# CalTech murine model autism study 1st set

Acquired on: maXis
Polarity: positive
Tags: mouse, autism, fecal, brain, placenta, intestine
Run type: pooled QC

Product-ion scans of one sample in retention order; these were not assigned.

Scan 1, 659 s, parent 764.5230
strong (>30%): 184.074 623.507 624.510 764.526
medium (5-30%): 87.045 123.042 125.001 131.087 171.098 235.102 284.813 313.275 370.971 577.513 625.507 762.046 762.525 762.610

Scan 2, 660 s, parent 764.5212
strong (>30%): 184.074 623.507 624.504 764.527
medium (5-30%): 87.045 117.090 131.091 160.115 183.120 189.135 239.234 386.282 485.964 553.646 625.519 740.474 761.574 762.597

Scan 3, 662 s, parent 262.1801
strong (>30%): 262.182
medium (5-30%): 82.944 148.087 161.082 161.137 206.117 220.174 233.901 238.007 243.882 248.113 259.163
weak (<5%): 119.086 199.953

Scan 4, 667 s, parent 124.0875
strong (>30%): 124.088
weak (<5%): 83.063

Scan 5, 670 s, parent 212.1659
strong (>30%): 212.165
medium (5-30%): 80.950 95.084 97.057 102.091 111.115 130.090 131.089 169.083 170.191 189.061
weak (<5%): 171.196

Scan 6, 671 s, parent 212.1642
strong (>30%): 130.088 212.163
medium (5-30%): 79.053 98.097 130.060 152.081

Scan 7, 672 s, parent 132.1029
strong (>30%): 86.098 111.021 132.102
medium (5-30%): 87.100 95.082 101.013 106.015 118.968 120.027 121.970 122.965

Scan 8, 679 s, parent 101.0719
strong (>30%): 101.072
medium (5-30%): 89.002 98.009

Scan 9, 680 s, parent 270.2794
strong (>30%): 270.283
medium (5-30%): 181.963 209.171 226.239 230.122 251.123 268.218 268.263

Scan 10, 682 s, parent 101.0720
strong (>30%): 101.071
medium (5-30%): 89.004 98.008

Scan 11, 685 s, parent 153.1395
strong (>30%): 153.139
weak (<5%): 82.065 98.061 124.099 135.037 135.054

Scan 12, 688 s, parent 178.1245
strong (>30%): 178.124
medium (5-30%): 80.947 91.056 119.048 135.932 153.938

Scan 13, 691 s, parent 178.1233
strong (>30%): 119.048 134.071
medium (5-30%): 137.924 151.989 153.942 162.076 162.121

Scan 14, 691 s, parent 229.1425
strong (>30%): 229.141
medium (5-30%): 107.968 109.076 110.071 117.980 119.974 129.969 154.061 163.966 184.891 186.977 211.124 212.098

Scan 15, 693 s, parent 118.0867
strong (>30%): 118.087
medium (5-30%): 94.942

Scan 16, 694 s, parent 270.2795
strong (>30%): 85.103 99.117 125.131 132.983 135.001 154.059 165.014 223.144 228.107 234.823 242.251

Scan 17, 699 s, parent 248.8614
strong (>30%): 124.088 247.167
medium (5-30%): 80.949 107.059 125.088 134.084 148.088 162.909 165.110 180.042 206.143
weak (<5%): 90.977 143.081 148.057 152.059

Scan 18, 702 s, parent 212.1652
strong (>30%): 130.087 212.166
medium (5-30%): 80.947 89.062 133.002 145.046 150.098 175.110
weak (<5%): 82.945

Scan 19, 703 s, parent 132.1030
strong (>30%): 86.098 121.970 132.104
medium (5-30%): 79.001 87.100 97.010 109.016 111.020 116.970 120.025 122.965

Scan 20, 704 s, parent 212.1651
strong (>30%): 130.088 212.167
medium (5-30%): 80.950 131.083 169.067 170.201 196.135

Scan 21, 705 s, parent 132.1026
strong (>30%): 86.098 111.021 132.103
medium (5-30%): 87.103 97.008 98.010 100.018 106.018 112.021

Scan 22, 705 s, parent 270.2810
strong (>30%): 270.282
medium (5-30%): 135.001 198.083 244.918
weak (<5%): 139.075 226.256

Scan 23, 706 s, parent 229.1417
strong (>30%): 229.138
medium (5-30%): 107.060 143.999 148.089 175.081 186.984 189.100 190.111
weak (<5%): 145.957

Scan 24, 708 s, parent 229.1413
strong (>30%): 229.142
medium (5-30%): 125.082 136.113 142.993 144.989 148.094 163.962 190.901 212.128
weak (<5%): 167.063 184.888

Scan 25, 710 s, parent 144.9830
strong (>30%): 121.967 144.984
medium (5-30%): 85.042 122.969 123.968 131.961 132.954
weak (<5%): 133.973

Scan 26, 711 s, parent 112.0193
strong (>30%): 88.005 97.010 98.009 100.013 106.016 109.020
medium (5-30%): 78.999 89.002 90.001 97.077 99.013 102.958

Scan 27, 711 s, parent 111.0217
strong (>30%): 88.004 97.009 106.016
medium (5-30%): 84.000 98.012 101.011 101.952 107.016 109.019 111.022

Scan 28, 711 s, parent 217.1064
strong (>30%): 217.104
medium (5-30%): 119.060 120.056 133.930 148.940 151.942 176.957 200.082
weak (<5%): 160.908

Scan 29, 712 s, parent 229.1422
strong (>30%): 229.141
medium (5-30%): 97.097 118.966 145.954 158.989 189.065 190.902
weak (<5%): 90.974 119.977 147.093 151.146 162.985 163.964 187.098 211.121

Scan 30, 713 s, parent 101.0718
strong (>30%): 101.071
medium (5-30%): 98.007
weak (<5%): 79.001

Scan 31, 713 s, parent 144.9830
strong (>30%): 121.966 131.965 144.982
medium (5-30%): 132.965 133.965
weak (<5%): 117.984 135.965

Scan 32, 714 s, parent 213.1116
strong (>30%): 130.087 213.113
medium (5-30%): 89.061 97.102 131.090 153.166 154.166 157.059 170.179 195.124

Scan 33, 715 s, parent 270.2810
strong (>30%): 270.282
medium (5-30%): 80.948 99.045 121.103 134.999 244.149 248.007
weak (<5%): 132.989

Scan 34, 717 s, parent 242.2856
strong (>30%): 242.286
medium (5-30%): 85.103 107.945 133.979 184.893 210.882
weak (<5%): 135.993 202.124 220.870

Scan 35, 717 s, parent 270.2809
strong (>30%): 270.281
medium (5-30%): 86.972 124.089 138.057 138.090 150.103 227.253 268.261
weak (<5%): 267.847

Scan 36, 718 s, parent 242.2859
strong (>30%): 242.287
medium (5-30%): 123.084 125.133 132.081 179.978 184.895 203.035 207.175 220.881 224.114

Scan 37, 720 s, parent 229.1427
strong (>30%): 229.144
medium (5-30%): 148.071 161.020 163.967 179.031 182.895 184.889 186.973 187.127 198.111
weak (<5%): 152.113

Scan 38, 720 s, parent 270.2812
strong (>30%): 270.281
medium (5-30%): 172.096 187.904
weak (<5%): 207.212 230.074 251.199

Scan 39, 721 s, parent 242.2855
strong (>30%): 242.287
medium (5-30%): 82.945 85.102 142.157 162.905 199.220 201.137 205.994
weak (<5%): 97.101 185.895 217.178 228.903 233.902 240.214

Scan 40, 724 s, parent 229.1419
strong (>30%): 229.143
medium (5-30%): 108.082 116.069 145.955 148.091 158.964 188.906 190.899 204.975 211.135

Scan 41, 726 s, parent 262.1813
strong (>30%): 262.182
medium (5-30%): 117.069 135.003 184.890 187.106 206.117 207.132 237.997
weak (<5%): 123.048 163.075 205.123 220.873 221.147 238.883 243.873 256.880

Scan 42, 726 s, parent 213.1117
strong (>30%): 130.087 213.114
medium (5-30%): 85.064 87.971 97.102 128.050 130.051 131.097 137.971 153.166 171.087 171.202 196.069
weak (<5%): 211.098

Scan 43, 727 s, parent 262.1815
strong (>30%): 262.185
medium (5-30%): 115.964 138.102 159.035 164.107 170.997 180.871 200.860 203.111 212.036 238.863 243.882

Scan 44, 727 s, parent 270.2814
strong (>30%): 270.281
medium (5-30%): 97.104 135.003 148.940 171.200 190.953 203.068 211.042 226.251 242.249 259.056

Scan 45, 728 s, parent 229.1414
strong (>30%): 229.141
medium (5-30%): 117.960 134.018 148.087 149.076 178.087 210.817
weak (<5%): 184.127

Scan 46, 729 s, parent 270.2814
strong (>30%): 270.280
medium (5-30%): 83.087 104.024 123.079 137.036 162.103 185.051 211.202 227.257 231.146 254.178 254.216
weak (<5%): 134.062 135.005 137.132

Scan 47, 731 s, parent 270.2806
strong (>30%): 270.281
medium (5-30%): 129.998 135.009 159.925 184.886 187.115 198.100 200.944 211.946 219.995 236.201 238.139 251.872

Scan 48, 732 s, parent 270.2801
strong (>30%): 270.281
medium (5-30%): 90.977 100.073 101.072 111.117 172.135 190.000 209.951 211.028 246.065 247.969 263.978 267.006

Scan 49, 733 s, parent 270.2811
strong (>30%): 270.280
medium (5-30%): 80.947 82.945 199.074 233.031 267.266
weak (<5%): 225.108

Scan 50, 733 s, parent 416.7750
strong (>30%): 80.947
medium (5-30%): 82.946 162.909 162.999 164.925 187.002 190.906 196.867 197.081 208.914 247.889 248.866 256.829 301.000 302.988 357.146 372.039 378.720

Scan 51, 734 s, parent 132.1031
strong (>30%): 86.098 132.103
medium (5-30%): 87.058 88.005 109.021 115.966 118.020 121.966 123.961 126.045
weak (<5%): 84.996

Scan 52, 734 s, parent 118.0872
strong (>30%): 118.088
medium (5-30%): 116.973 117.110

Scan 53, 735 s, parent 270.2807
strong (>30%): 270.284
medium (5-30%): 101.075 124.090 136.062 137.137 194.017 210.982 251.214 252.156

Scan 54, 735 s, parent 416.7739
strong (>30%): 80.948
medium (5-30%): 107.966 124.934 173.131 190.898 207.095 231.104 236.804 249.109 250.066 263.043 266.871 284.823 357.145 376.935 377.245 414.289 415.230

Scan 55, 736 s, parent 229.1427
strong (>30%): 229.141
medium (5-30%): 90.977 95.086 145.953 148.090 161.984 184.889 201.013 204.952 211.130 214.095

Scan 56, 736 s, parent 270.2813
strong (>30%): 270.282
medium (5-30%): 80.948 90.971 101.071 132.984 144.139 167.033 227.255 228.088 268.261
weak (<5%): 229.948

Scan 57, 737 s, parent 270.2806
strong (>30%): 270.278
medium (5-30%): 105.038 105.997 137.049 138.912 184.073 184.886 210.028 226.257 227.212 227.261 254.117
weak (<5%): 226.011 229.992

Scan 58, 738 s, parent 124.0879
strong (>30%): 124.088
weak (<5%): 93.074 105.936 116.968

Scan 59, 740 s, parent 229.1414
strong (>30%): 229.143
medium (5-30%): 90.976 120.057 148.086 163.970 187.895 201.967 211.132

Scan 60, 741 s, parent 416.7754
strong (>30%): 80.949
medium (5-30%): 80.926 82.948 90.978 107.961 135.003 140.902 159.971 182.086 190.902 217.078 248.859 378.726 415.212
weak (<5%): 195.095 341.782 414.294 415.156
